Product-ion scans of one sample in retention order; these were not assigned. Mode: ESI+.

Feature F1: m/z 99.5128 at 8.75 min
strong (>30%): 88.007 97.012
medium (5-30%): 88.022 98.009

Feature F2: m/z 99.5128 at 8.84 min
strong (>30%): 78.998 88.004 97.009 98.008
medium (5-30%): 89.002 89.091

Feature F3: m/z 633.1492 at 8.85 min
strong (>30%): 633.147
medium (5-30%): 357.071 371.104
weak (<5%): 87.042 200.119 223.064 225.060 227.041 268.975 286.016 297.071 298.097 299.066 356.071 372.103 374.112 375.089 631.413

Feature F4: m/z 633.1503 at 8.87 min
strong (>30%): 633.147
medium (5-30%): 87.043 225.046 357.064 372.102 373.093
weak (<5%): 88.050 184.890 224.060 301.059 355.068 358.068 371.102 374.108 375.104 446.112 453.717 621.415

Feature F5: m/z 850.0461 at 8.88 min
strong (>30%): 807.994
medium (5-30%): 228.912 242.279 254.978 359.947 520.048 523.956 536.657 583.969 675.980 752.532 806.031 808.484 809.013 810.012 830.021 843.961 850.058

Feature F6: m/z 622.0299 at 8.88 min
strong (>30%): 622.028
medium (5-30%): 87.048 118.089 162.911 219.904 225.036 273.903 307.953 326.772 331.942 334.008 335.797 391.973 392.807 540.009 582.713 619.255 619.367

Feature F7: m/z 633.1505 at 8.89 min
strong (>30%): 633.149
medium (5-30%): 87.044 195.161 200.121 205.023 299.057 373.104 631.412
weak (<5%): 215.144 225.053 297.081 372.107 374.100 394.449 445.784 500.544 507.743 545.367

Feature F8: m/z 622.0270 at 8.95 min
strong (>30%): 622.029
medium (5-30%): 87.046 117.094 140.961 175.118 189.135 203.125 204.972 242.936 284.812 329.043 332.853 333.962 491.386 558.034 618.369 619.350 620.383

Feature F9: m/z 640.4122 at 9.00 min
strong (>30%): 640.411
medium (5-30%): 81.035 87.044 99.083 148.089 390.742 440.700 549.675 550.715 560.849 575.327 580.488 581.566 617.389 630.448 633.177 637.938 638.424

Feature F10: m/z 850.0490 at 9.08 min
strong (>30%): 807.999 850.043
medium (5-30%): 135.042 388.416 407.158 544.630 554.624 664.702 675.959 678.976 713.093 726.990 747.500 761.802 800.519 808.591 808.988 833.078

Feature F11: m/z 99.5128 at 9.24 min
strong (>30%): 97.010
medium (5-30%): 92.951 94.932 98.011

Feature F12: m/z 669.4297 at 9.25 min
strong (>30%): 669.432
medium (5-30%): 200.124 215.173 261.169 406.749 630.953 646.930 666.432 666.960 667.453
weak (<5%): 87.042 208.100 341.197 474.924 638.625 646.461 654.520 666.217

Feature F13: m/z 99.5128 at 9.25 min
strong (>30%): 97.009 98.009
medium (5-30%): 88.005 92.947 97.930

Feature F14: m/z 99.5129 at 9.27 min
strong (>30%): 97.009
medium (5-30%): 98.008

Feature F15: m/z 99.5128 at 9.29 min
strong (>30%): 88.002 96.998 97.010 98.008

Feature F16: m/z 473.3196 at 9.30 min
strong (>30%): 361.193 417.256 473.319
medium (5-30%): 162.915 190.907 196.098 249.066 250.070 305.133 306.135 356.073 362.197 376.756 386.724 417.225 418.260 425.739 471.326

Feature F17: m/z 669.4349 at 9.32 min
strong (>30%): 669.430
medium (5-30%): 87.045 666.359 666.961 667.445
weak (<5%): 157.129 189.127 200.100 203.130 341.203 342.779 371.241 497.088 544.662 571.010 662.357 663.315 665.573

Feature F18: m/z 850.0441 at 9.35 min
strong (>30%): 807.998 809.007 850.049
medium (5-30%): 165.939 177.112 180.027 211.948 247.009 316.977 344.934 415.129 472.684 694.534 730.564 734.866 807.617 809.073 846.551

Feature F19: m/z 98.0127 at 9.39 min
strong (>30%): 86.503

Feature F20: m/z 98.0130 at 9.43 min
strong (>30%): 88.005

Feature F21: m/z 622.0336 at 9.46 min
strong (>30%): 346.801 539.998 619.366
medium (5-30%): 174.947 245.936 253.024 284.809 331.985 394.944 457.369 520.654 538.644 555.629 558.038 580.961 581.538 590.569 618.887

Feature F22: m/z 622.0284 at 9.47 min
strong (>30%): 622.028
medium (5-30%): 183.027 190.898 244.851 269.933 284.812 317.130 332.838 373.970 457.287 499.583 539.994 556.605 557.993 570.597 573.359 574.317 619.371

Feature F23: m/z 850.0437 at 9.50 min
strong (>30%): 808.001 850.032
medium (5-30%): 218.112 237.871 384.741 420.992 444.716 466.687 563.964 583.974 624.595 675.967 751.921 764.752 803.414 806.531 808.992 822.485

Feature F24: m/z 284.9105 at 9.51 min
strong (>30%): 228.895 242.286 245.872 261.898 279.898 283.156
medium (5-30%): 101.058 115.965 128.961 207.020 230.884 238.880 251.916 253.921 263.885 280.912 281.904 282.998

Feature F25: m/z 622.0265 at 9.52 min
strong (>30%): 622.030
medium (5-30%): 115.963 117.088 158.990 188.969 200.061 245.929 282.853 284.822 365.735 380.029 447.699 470.313 536.692 538.656 588.395 619.363 620.379

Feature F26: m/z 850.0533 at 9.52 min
strong (>30%): 807.998 809.007 850.047
medium (5-30%): 140.071 267.084 284.786 328.969 451.948 518.769 551.814 675.971 678.991 693.990 801.003 805.421 805.559 807.892 808.730

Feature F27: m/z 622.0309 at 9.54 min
strong (>30%): 619.369 622.027
medium (5-30%): 125.993 157.129 229.960 243.179 287.881 288.936 316.940 318.176 415.697 446.738 552.212 554.632 573.370 579.032 618.430 620.367

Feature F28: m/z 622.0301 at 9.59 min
strong (>30%): 622.037
medium (5-30%): 98.008 123.907 163.135 243.940 265.942 333.953 351.958 386.109 388.789 457.971 470.937 516.655 529.821 540.634 618.905 619.369 619.409

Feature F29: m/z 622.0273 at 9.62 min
strong (>30%): 619.372 622.030
medium (5-30%): 87.048 161.966 190.907 233.178 236.858 258.920 274.931 311.075 424.709 540.015 558.026 592.741 596.415 618.905 619.303 620.369

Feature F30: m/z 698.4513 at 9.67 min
strong (>30%): 698.446
medium (5-30%): 87.042 184.074 258.165 558.632 675.457 695.952 696.475
weak (<5%): 81.022 242.115 242.854 261.169 314.221 413.278 520.670 589.604 628.579 673.071

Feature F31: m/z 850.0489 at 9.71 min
strong (>30%): 808.000 850.060
medium (5-30%): 108.090 140.073 221.953 284.812 343.944 366.733 370.974 411.929 588.405 675.976 721.495 737.431 765.527 805.526 809.034 809.993

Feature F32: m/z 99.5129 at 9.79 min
strong (>30%): 88.005 97.010
medium (5-30%): 89.003 97.998

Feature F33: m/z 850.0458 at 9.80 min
strong (>30%): 808.007 850.053
medium (5-30%): 178.998 184.074 191.070 262.835 346.774 407.334 454.698 522.845 565.058 582.617 699.041 701.454 749.501 783.653 808.930 809.029

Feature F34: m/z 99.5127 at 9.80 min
strong (>30%): 88.009 97.010
medium (5-30%): 84.047 98.008

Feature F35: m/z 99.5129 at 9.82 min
strong (>30%): 88.005 97.010
medium (5-30%): 74.936 78.997 88.999 97.028

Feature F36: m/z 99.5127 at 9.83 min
strong (>30%): 97.010
medium (5-30%): 74.939 88.005 97.098 98.003
weak (<5%): 96.866

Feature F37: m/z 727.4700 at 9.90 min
strong (>30%): 727.478
medium (5-30%): 87.047 704.484 724.992 725.501
weak (<5%): 190.898 354.833 400.252 416.240 533.365 586.886 639.662 646.443 704.942 705.048 705.462 705.985 717.236

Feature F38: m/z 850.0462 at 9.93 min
strong (>30%): 807.996 809.000 850.045
medium (5-30%): 101.067 384.980 413.272 441.288 446.714 502.693 517.663 563.977 643.600 655.957 663.086 675.984 729.524 838.846 847.593

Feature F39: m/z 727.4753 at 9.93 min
strong (>30%): 727.472
medium (5-30%): 87.045 724.986 725.494
weak (<5%): 82.072 161.969 200.126 266.127 318.080 421.062 615.266 633.516 650.425 699.352 704.462 704.966 705.487 725.943

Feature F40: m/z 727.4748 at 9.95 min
strong (>30%): 727.474
medium (5-30%): 87.045 704.476 724.996 725.499
weak (<5%): 81.026 176.994 178.023 184.072 200.124 213.108 355.240 431.085 575.729 704.976 724.184 724.914 725.390

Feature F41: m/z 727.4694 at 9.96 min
strong (>30%): 727.472
medium (5-30%): 87.044 704.463 704.962 724.983 725.498
weak (<5%): 183.176 184.075 186.061 203.127 308.841 509.055 531.598 632.334 724.159 724.757 724.818 724.925

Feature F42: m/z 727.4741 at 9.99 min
strong (>30%): 727.473
medium (5-30%): 87.044 184.076 276.698 383.219 675.441 724.990 725.492
weak (<5%): 115.075 157.130 184.053 190.898 203.128 303.869 306.677 476.295 654.404 725.337

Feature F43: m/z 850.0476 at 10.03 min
strong (>30%): 807.999 847.615
medium (5-30%): 184.078 200.077 215.145 227.917 322.805 346.791 366.989 411.024 443.010 473.577 489.748 520.234 523.970 675.972 728.501 808.994

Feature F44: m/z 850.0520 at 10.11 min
strong (>30%): 807.999
medium (5-30%): 99.082 120.024 162.908 184.876 214.956 226.807 324.012 437.076 553.768 583.969 644.862 675.983 767.546 806.784 809.009 846.561 850.054

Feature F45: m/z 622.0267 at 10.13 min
strong (>30%): 619.369 622.028
medium (5-30%): 87.041 90.981 158.968 184.889 190.893 208.911 232.921 271.927 285.816 294.919 438.726 450.970 472.338 476.004 573.350 620.381

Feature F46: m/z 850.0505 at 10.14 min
strong (>30%): 808.000 850.046
medium (5-30%): 80.948 135.005 190.908 232.937 261.149 299.924 363.280 389.302 482.033 543.954 583.984 612.882 676.000 809.003 846.015 846.568

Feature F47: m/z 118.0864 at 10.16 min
strong (>30%): 118.087
weak (<5%): 94.943

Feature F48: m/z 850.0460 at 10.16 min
strong (>30%): 808.005
medium (5-30%): 246.919 274.834 284.815 285.917 323.825 325.934 389.938 395.256 409.800 424.877 675.995 676.039 741.483 808.998 811.478 847.581 850.039

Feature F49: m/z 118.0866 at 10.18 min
strong (>30%): 118.087
medium (5-30%): 94.950

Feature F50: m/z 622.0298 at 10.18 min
strong (>30%): 622.028
medium (5-30%): 81.032 115.073 184.886 190.906 210.920 220.941 245.938 274.016 274.931 283.101 400.762 454.730 531.791 542.572 558.068 619.370 619.919

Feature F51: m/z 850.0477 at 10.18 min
strong (>30%): 807.993
medium (5-30%): 206.983 215.089 284.818 285.817 302.822 319.939 396.819 451.959 467.659 518.697 563.980 675.965 807.326 807.925 809.002 846.580 847.818

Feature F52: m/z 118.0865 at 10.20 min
strong (>30%): 118.085
weak (<5%): 76.931

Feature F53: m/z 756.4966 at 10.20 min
strong (>30%): 756.491
medium (5-30%): 184.072 754.017 754.519
weak (<5%): 86.095 87.043 374.249 530.336 533.017 701.556 715.967 733.490 734.002 734.468 752.967 753.060 754.332 754.445

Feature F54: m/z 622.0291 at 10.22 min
strong (>30%): 619.368 622.036
medium (5-30%): 184.075 204.150 232.911 243.845 243.934 249.167 349.955 350.254 420.487 453.727 505.352 573.366 618.916 619.051 620.369 620.408

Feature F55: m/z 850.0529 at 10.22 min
strong (>30%): 675.982 807.999 850.049
medium (5-30%): 140.065 154.989 185.066 217.068 236.961 273.897 298.802 452.677 563.971 564.966 656.003 803.520 809.005 846.102 846.585

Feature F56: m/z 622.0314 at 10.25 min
strong (>30%): 622.028
medium (5-30%): 80.947 182.022 190.900 222.122 227.964 229.039 265.100 267.953 277.116 280.878 282.810 393.964 464.470 475.997 586.572 619.374 620.365

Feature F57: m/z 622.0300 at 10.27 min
strong (>30%): 620.370 622.028
medium (5-30%): 140.957 176.134 228.911 274.933 290.818 302.704 302.833 306.854 329.955 393.965 540.013 544.715 557.624 566.237 619.296 619.362

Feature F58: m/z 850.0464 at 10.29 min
strong (>30%): 808.005 850.045
medium (5-30%): 175.991 286.197 289.989 451.919 451.975 484.711 523.952 675.985 677.507 696.922 756.482 807.919 809.004 846.044 846.088 846.584

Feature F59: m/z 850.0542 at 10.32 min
strong (>30%): 807.995 850.048
medium (5-30%): 87.044 248.915 276.980 319.931 466.660 543.968 546.643 675.987 693.999 755.030 805.521 806.542 845.534 845.586 846.091 846.577

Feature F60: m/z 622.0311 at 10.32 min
strong (>30%): 619.356 622.027
medium (5-30%): 80.939 87.045 90.974 120.031 184.074 184.956 195.156 245.938 258.927 413.967 414.692 456.224 485.677 539.984 557.994 620.372

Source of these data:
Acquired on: maXis
Study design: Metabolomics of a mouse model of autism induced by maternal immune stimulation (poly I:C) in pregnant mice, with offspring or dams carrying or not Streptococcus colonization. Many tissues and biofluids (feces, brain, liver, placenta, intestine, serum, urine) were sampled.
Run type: pooled QC
Study: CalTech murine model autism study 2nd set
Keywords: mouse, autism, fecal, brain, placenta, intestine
